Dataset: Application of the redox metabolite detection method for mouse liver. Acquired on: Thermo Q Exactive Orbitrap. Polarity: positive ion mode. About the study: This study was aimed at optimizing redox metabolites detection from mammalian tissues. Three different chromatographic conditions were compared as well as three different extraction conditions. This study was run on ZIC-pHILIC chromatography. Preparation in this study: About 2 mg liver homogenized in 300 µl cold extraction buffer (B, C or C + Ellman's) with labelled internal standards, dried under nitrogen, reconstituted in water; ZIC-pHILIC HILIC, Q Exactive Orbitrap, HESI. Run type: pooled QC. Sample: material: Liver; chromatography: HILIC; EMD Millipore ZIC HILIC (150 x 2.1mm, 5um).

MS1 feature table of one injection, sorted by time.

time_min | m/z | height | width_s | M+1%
8.23 | 118.069 | 2.5e4 | 26 | -
8.23 | 449.294 | 2.3e4 | 11 | -
8.26 | 118.090 | 4.7e4 | 18 | -
8.26 | 220.182 | 3.6e4 | 39 | -
8.26 | 169.122 | 3.3e4 | 30 | -
8.26 | 131.118 | 2.9e4 | 26 | -
8.26 | 118.122 | 2.3e4 | 11 | -
8.29 | 854.159 | 8.3e4 | 12 | -
8.29 | 435.301 | 7.0e4 | 36 | -
8.29 | 198.113 | 3.2e4 | 44 | -
8.29 | 222.998 | 2.8e4 | 11 | -
8.29 | 362.211 | 2.7e4 | 27 | -
8.29 | 228.054 | 2.5e4 | 18 | -
8.29 | 225.072 | 2.4e4 | 17 | -
8.31 | 118.082 | 6.8e4 | 17 | -
8.31 | 118.083 | 6.0e4 | 11 | -
8.31 | 201.016 | 5.7e4 | 14 | -
8.31 | 312.105 | 3.2e4 | 11 | -
8.31 | 577.414 | 3.1e4 | 17 | -
8.31 | 160.097 | 3.0e4 | 15 | -
8.31 | 109.101 | 2.8e4 | 20 | -
8.34 | 236.014 | 2.1e5 | 18 | -
8.34 | 277.089 | 1.0e5 | 18 | -
8.34 | 272.113 | 7.1e4 | 15 | -
8.34 | 291.155 | 5.3e4 | 12 | -
8.34 | 144.928 | 5.3e4 | 17 | -
8.34 | 115.112 | 4.7e4 | 148 | -
8.34 | 190.050 | 4.0e4 | 30 | -
8.34 | 156.991 | 3.5e4 | 15 | -
8.34 | 270.120 | 3.4e4 | 15 | -
8.34 | 175.133 | 3.3e4 | 20 | -
8.34 | 236.113 | 3.1e4 | 27 | -
8.34 | 217.107 | 2.9e4 | 15 | -
8.34 | 182.165 | 2.8e4 | 20 | -
8.34 | 188.129 | 2.7e4 | 14 | -
8.34 | 556.441 | 2.7e4 | 11 | -
8.36 | 128.954 | 2.6e5 | 15 | -
8.36 | 183.149 | 1.3e5 | 41 | -
8.36 | 178.107 | 1.1e5 | 18 | -
8.36 | 118.091 | 7.9e4 | 12 | -
8.36 | 188.176 | 6.7e4 | 102 | -
8.36 | 335.181 | 4.3e4 | 12 | -
8.36 | 101.079 | 4.3e4 | 18 | -
8.36 | 186.149 | 3.6e4 | 35 | -
8.36 | 168.123 | 3.5e4 | 29 | -
8.36 | 324.102 | 3.4e4 | 8 | -
8.36 | 143.040 | 3.4e4 | 30 | -
8.36 | 138.091 | 3.3e4 | 26 | -
8.36 | 82.065 | 2.8e4 | 12 | -
8.36 | 185.117 | 2.8e4 | 14 | -
8.36 | 405.300 | 2.5e4 | 9 | -
8.39 | 366.070 | 3.5e4 | 11 | -
8.41 | 344.088 | 1.5e5 | 17 | -
8.41 | 220.178 | 2.6e4 | 17 | -
8.44 | 406.132 | 2.1e5 | 20 | 19
8.44 | 204.123 | 1.9e5 | 6 | -
8.44 | 378.150 | 1.8e5 | 17 | 19
8.44 | 139.018 | 1.2e5 | 42 | -
8.44 | 357.213 | 5.8e4 | 27 | -
8.44 | 185.963 | 5.8e4 | 17 | -
8.44 | 226.159 | 4.2e4 | 98 | -
8.44 | 255.009 | 3.5e4 | 15 | -
8.44 | 422.338 | 3.5e4 | 17 | -
8.44 | 233.175 | 3.3e4 | 24 | -
8.44 | 181.122 | 2.9e4 | 21 | -
8.44 | 222.005 | 2.9e4 | 8 | -
8.44 | 278.269 | 2.8e4 | 21 | -
8.44 | 103.131 | 2.6e4 | 20 | -
8.44 | 533.387 | 2.6e4 | 15 | -
8.46 | 180.978 | 8.7e4 | 12 | -
8.46 | 216.066 | 4.6e4 | 14 | -
8.46 | 557.246 | 4.5e4 | 26 | -
8.46 | 316.188 | 3.8e4 | 15 | -
8.46 | 74.114 | 2.3e4 | 14 | -
8.49 | 250.051 | 2.0e5 | 17 | -
8.49 | 457.158 | 4.8e4 | 24 | -
8.49 | 193.095 | 4.8e4 | 17 | -
8.49 | 494.353 | 4.3e4 | 12 | -
8.49 | 249.037 | 4.0e4 | 18 | -
8.49 | 211.169 | 2.8e4 | 18 | -
8.51 | 385.003 | 5.4e4 | 11 | -
8.51 | 403.014 | 3.2e4 | 6 | -
8.51 | 154.086 | 3.0e4 | 26 | -
8.51 | 225.196 | 2.7e4 | 35 | -
8.54 | 400.132 | 2.0e5 | 14 | -
8.54 | 306.030 | 1.4e5 | 22 | -
8.54 | 280.092 | 1.3e5 | 11 | -
8.54 | 181.028 | 8.0e4 | 27 | -
8.54 | 256.090 | 6.0e4 | 15 | -
8.54 | 549.413 | 5.4e4 | 25 | -
8.54 | 219.018 | 5.1e4 | 18 | -
8.54 | 203.062 | 5.1e4 | 7 | -
8.54 | 177.055 | 4.4e4 | 140 | -
8.54 | 185.053 | 3.7e4 | 8 | -
8.56 | 141.999 | 1.8e5 | 18 | -
8.56 | 202.069 | 1.7e5 | 20 | -
8.56 | 521.381 | 1.3e5 | 26 | 41
8.56 | 176.128 | 1.2e5 | 15 | -
8.56 | 463.146 | 9.2e4 | 13 | -
8.56 | 234.133 | 8.8e4 | 13 | -
8.56 | 148.097 | 8.3e4 | 15 | -
8.56 | 459.069 | 6.4e4 | 10 | -
8.56 | 495.075 | 6.3e4 | 21 | -
8.56 | 453.052 | 6.0e4 | 12 | -
8.56 | 320.170 | 5.2e4 | 15 | -
8.56 | 297.004 | 4.5e4 | 7 | -
8.56 | 75.094 | 4.1e4 | 131 | -
8.56 | 340.111 | 3.8e4 | 6 | -
8.56 | 200.103 | 3.5e4 | 8 | -
8.56 | 128.071 | 3.3e4 | 39 | -
8.56 | 230.113 | 3.1e4 | 9 | -
8.56 | 142.086 | 2.9e4 | 23 | -
8.59 | 219.026 | 2.6e5 | 15 | -
8.59 | 174.087 | 2.3e5 | 18 | -
8.59 | 129.066 | 2.2e5 | 16 | -
8.59 | 302.070 | 1.8e5 | 25 | -
8.59 | 286.139 | 1.7e5 | 13 | -
8.59 | 298.096 | 1.4e5 | 18 | -
8.59 | 221.063 | 1.2e5 | 19 | -
8.59 | 493.350 | 1.2e5 | 28 | -
8.59 | 275.135 | 9.0e4 | 10 | -
8.59 | 274.092 | 7.3e4 | 13 | -
8.59 | 303.068 | 7.0e4 | 12 | -
8.59 | 323.000 | 5.8e4 | 18 | -
8.59 | 292.102 | 5.6e4 | 15 | -
8.59 | 154.134 | 4.0e4 | 65 | -
8.59 | 509.324 | 2.7e4 | 12 | -
8.61 | 332.095 | 1.9e5 | 15 | -
8.61 | 233.149 | 1.5e5 | 15 | -
8.61 | 377.050 | 1.3e5 | 22 | -
8.61 | 230.027 | 1.1e5 | 25 | -
8.61 | 269.116 | 9.9e4 | 12 | -
8.61 | 74.098 | 9.2e4 | 27 | -
8.61 | 234.108 | 7.8e4 | 18 | -
8.61 | 323.021 | 6.7e4 | 12 | -
8.61 | 235.021 | 6.6e4 | 13 | -
8.61 | 406.079 | 6.6e4 | 18 | -
8.61 | 215.064 | 5.3e4 | 13 | -
8.61 | 123.989 | 5.2e4 | 22 | -
8.61 | 393.106 | 5.0e4 | 18 | -
8.61 | 212.064 | 3.3e4 | 10 | -
8.64 | 407.075 | 2.6e5 | 21 | -
8.64 | 415.076 | 2.3e5 | 19 | 14
8.64 | 310.113 | 1.9e5 | 15 | -
8.64 | 338.182 | 1.1e5 | 21 | -
8.64 | 611.184 | 5.3e4 | 162 | -
8.64 | 397.065 | 4.9e4 | 15 | -
8.64 | 260.160 | 4.6e4 | 12 | -
8.64 | 301.074 | 4.3e4 | 22 | -
8.64 | 423.070 | 3.8e4 | 9 | -
8.64 | 143.019 | 3.7e4 | 15 | -
8.66 | 431.070 | 2.1e5 | 13 | -
8.66 | 407.096 | 1.8e5 | 15 | -
8.66 | 399.098 | 1.4e5 | 16 | -
8.66 | 156.067 | 1.3e5 | 18 | -
8.66 | 193.082 | 1.0e5 | 22 | -
8.66 | 342.131 | 7.4e4 | 7 | -
8.66 | 415.092 | 5.8e4 | 12 | -
8.66 | 178.071 | 5.1e4 | 16 | -
8.66 | 357.073 | 5.0e4 | 16 | -
8.66 | 208.073 | 4.8e4 | 9 | -
8.66 | 402.141 | 4.0e4 | 12 | -
8.66 | 297.111 | 3.9e4 | 6 | -
8.66 | 191.111 | 3.7e4 | 19 | -
8.66 | 308.028 | 3.4e4 | 12 | -
8.66 | 183.101 | 3.0e4 | 12 | -
8.69 | 165.051 | 1.1e5 | 31 | -
8.69 | 156.130 | 6.4e4 | 6 | -
8.69 | 544.174 | 5.7e4 | 19 | -
8.69 | 124.024 | 5.6e4 | 22 | -
8.69 | 184.046 | 4.8e4 | 25 | -
8.71 | 392.105 | 2.2e5 | 22 | -
8.71 | 125.076 | 2.0e5 | 13 | -
8.71 | 567.091 | 1.6e5 | 13 | -
8.71 | 161.092 | 1.5e5 | 18 | -
8.71 | 375.096 | 1.4e5 | 45 | -
8.71 | 665.165 | 1.3e5 | 15 | -
8.71 | 215.103 | 9.7e4 | 21 | -
8.71 | 156.098 | 8.8e4 | 13 | -
8.71 | 703.111 | 8.3e4 | 12 | -
8.71 | 551.114 | 7.7e4 | 13 | -
8.71 | 406.100 | 7.7e4 | 9 | -
8.71 | 129.139 | 7.0e4 | 49 | -
8.71 | 389.104 | 6.8e4 | 12 | -
8.71 | 252.144 | 6.6e4 | 13 | -
8.71 | 292.121 | 6.2e4 | 9 | -
8.71 | 101.017 | 5.7e4 | 13 | -
8.71 | 175.073 | 5.2e4 | 9 | -
8.71 | 417.040 | 5.1e4 | 42 | -
8.71 | 589.073 | 4.6e4 | 10 | -
8.71 | 125.107 | 4.3e4 | 33 | -
8.71 | 614.482 | 4.0e4 | 36 | -
8.71 | 173.165 | 4.0e4 | 13 | -
8.71 | 496.340 | 3.7e4 | 15 | -
8.71 | 566.156 | 3.6e4 | 13 | -
8.74 | 687.147 | 1.6e5 | 12 | -
8.74 | 156.024 | 1.5e5 | 10 | -
8.74 | 290.075 | 1.1e5 | 19 | -
8.74 | 138.066 | 7.8e4 | 12 | -
8.74 | 333.569 | 6.3e4 | 12 | -
